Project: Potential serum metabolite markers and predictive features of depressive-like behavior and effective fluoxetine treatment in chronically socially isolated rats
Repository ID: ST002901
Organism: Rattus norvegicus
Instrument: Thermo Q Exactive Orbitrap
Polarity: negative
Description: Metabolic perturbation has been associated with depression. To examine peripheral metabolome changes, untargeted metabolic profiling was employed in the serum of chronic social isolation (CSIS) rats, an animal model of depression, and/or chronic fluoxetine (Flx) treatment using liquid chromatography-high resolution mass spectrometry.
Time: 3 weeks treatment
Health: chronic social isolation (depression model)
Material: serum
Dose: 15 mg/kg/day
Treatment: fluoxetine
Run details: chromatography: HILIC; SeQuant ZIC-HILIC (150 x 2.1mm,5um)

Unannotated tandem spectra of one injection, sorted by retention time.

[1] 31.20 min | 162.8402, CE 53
51.7318:30 66.6586:34 66.8455:38 75.9681:32 86.4153:30 111.3820:40 162.8403:100

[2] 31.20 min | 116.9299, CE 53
53.5462:15 73.0295:23 85.8520:15 99.9269:100 116.9300:91

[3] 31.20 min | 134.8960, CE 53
60.1054:32 99.9266:86 103.2557:37 134.8959:100

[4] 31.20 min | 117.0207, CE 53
76.9745:14 91.9757:19 99.9268:100

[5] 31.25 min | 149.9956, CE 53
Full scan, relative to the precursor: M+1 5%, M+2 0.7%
50.2183:53 69.3531:56 136.4860:67 149.9966:100

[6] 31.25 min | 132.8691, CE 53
59.8533:31 60.7154:37 78.4852:41 87.8917:39 94.6221:35 101.4781:44 118.7547:44 132.8690:100

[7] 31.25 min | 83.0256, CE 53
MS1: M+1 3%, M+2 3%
51.1492:29 52.9646:33 53.3006:33 62.6340:30 69.9592:36 75.4645:34 83.0255:100

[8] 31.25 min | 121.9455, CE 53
51.0912:8 54.1045:8 61.9883:100 77.7350:9 82.3849:10 91.9139:8

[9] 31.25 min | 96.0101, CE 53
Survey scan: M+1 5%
52.7919:50 57.9069:47 68.0143:100 88.3085:48

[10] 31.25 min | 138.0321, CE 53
52.9777:75 57.0402:81 60.5855:71 86.8980:77 103.2150:78 104.2097:76 120.5124:96 127.3373:100

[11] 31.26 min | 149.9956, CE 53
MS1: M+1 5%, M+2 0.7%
50.6782:71 57.3239:76 63.5630:76 67.5223:73 68.8645:80 91.9754:100 93.6328:85 108.6770:88

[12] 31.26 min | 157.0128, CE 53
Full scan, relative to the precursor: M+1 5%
51.4733:60 57.3551:71 70.5789:77 72.8673:75 105.3139:79 110.0516:95 122.9495:100 145.1066:81

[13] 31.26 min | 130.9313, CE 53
54.1147:66 64.6081:71 75.1125:71 80.3109:100 104.0211:78 113.0264:83

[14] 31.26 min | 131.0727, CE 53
52.4405:77 59.8657:80 65.2933:92 83.1652:83 89.4476:100

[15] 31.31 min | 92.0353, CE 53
71.8647:22 92.0353:100

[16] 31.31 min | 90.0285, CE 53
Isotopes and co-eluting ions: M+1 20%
51.4806:29 52.4276:26 59.9394:28 66.3548:36 90.0286:100

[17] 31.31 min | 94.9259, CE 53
57.9371:80 59.9696:81 64.0629:71 66.9428:69 69.0581:86 77.0374:67 78.0825:70 88.0026:69 88.9141:82 90.9563:71 94.9258:100

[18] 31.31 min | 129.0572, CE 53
66.5288:38 67.6745:40 69.7269:42 73.5758:36 73.5798:37 84.9437:100 101.6863:51

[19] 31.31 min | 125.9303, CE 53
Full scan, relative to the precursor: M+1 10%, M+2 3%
50.7229:42 73.4557:57 74.6723:55 81.8206:70 89.4016:53 102.8804:80 113.1869:59 125.9306:100

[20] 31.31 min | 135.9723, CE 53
50.9331:58 91.9761:100 118.1181:75 125.0328:58

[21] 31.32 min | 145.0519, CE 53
52.5678:75 57.1561:65 68.3408:67 86.3286:75 88.4176:72 91.9739:100 131.3074:76

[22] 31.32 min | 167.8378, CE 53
75.5036:93 75.6864:97 90.1941:100 92.5644:92 96.6891:95 99.3048:96 113.0227:97

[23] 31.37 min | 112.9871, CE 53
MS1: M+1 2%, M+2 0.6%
68.9958:100 72.5511:6 84.6042:8 87.0387:6 99.6606:6 107.1647:7

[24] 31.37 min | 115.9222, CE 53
60.3118:85 76.3559:100 89.8970:92

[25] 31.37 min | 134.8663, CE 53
52.3230:28 67.1075:29 99.9268:71 109.6955:33 113.2615:35 134.8667:100

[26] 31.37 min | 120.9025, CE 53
58.4205:76 76.1676:74 82.1056:92 112.5986:100

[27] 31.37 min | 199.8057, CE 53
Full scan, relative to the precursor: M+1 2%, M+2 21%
64.8896:86 118.7568:97 177.8217:100

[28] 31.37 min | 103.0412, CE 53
51.8055:84 51.9473:68 54.6083:81 55.5872:72 92.0314:100 96.7601:99

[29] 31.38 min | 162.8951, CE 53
57.9730:66 61.9881:100 105.9220:86

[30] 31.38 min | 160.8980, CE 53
67.2599:77 69.4110:97 70.3759:84 84.2982:100 89.8434:78 95.6276:85 125.7517:92 128.5167:90 150.5592:99

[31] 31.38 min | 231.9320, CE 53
61.9883:81 62.1104:72 71.3409:81 74.5686:70 90.5422:73 92.9959:82 125.9826:100

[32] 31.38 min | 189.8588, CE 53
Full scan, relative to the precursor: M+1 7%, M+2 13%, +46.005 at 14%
64.0471:79 84.0642:85 91.9765:80 136.0902:100 143.8673:91

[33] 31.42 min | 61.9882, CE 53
61.9883:100

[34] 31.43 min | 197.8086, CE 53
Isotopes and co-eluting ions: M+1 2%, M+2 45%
53.2559:22 57.2963:28 57.8500:27 60.0666:26 60.4142:24 63.2560:24 63.6142:25 67.7154:25 96.9250:24 162.8404:100

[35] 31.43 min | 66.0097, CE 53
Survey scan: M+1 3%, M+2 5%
56.2282:4 61.1462:4 66.0097:100

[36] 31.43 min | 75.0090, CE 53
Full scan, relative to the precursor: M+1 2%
60.4035:23 75.0090:100

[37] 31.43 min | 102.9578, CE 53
71.0510:95 86.6022:100

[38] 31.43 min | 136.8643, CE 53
50.7305:51 61.5066:49 70.4097:62 78.2674:55 118.4994:56 136.8641:100

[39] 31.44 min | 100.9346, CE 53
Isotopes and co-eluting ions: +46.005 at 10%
57.2197:83 75.6437:99 94.5719:100

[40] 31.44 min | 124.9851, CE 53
61.9882:86 69.4615:91 70.9378:78 93.6465:78 108.3643:100
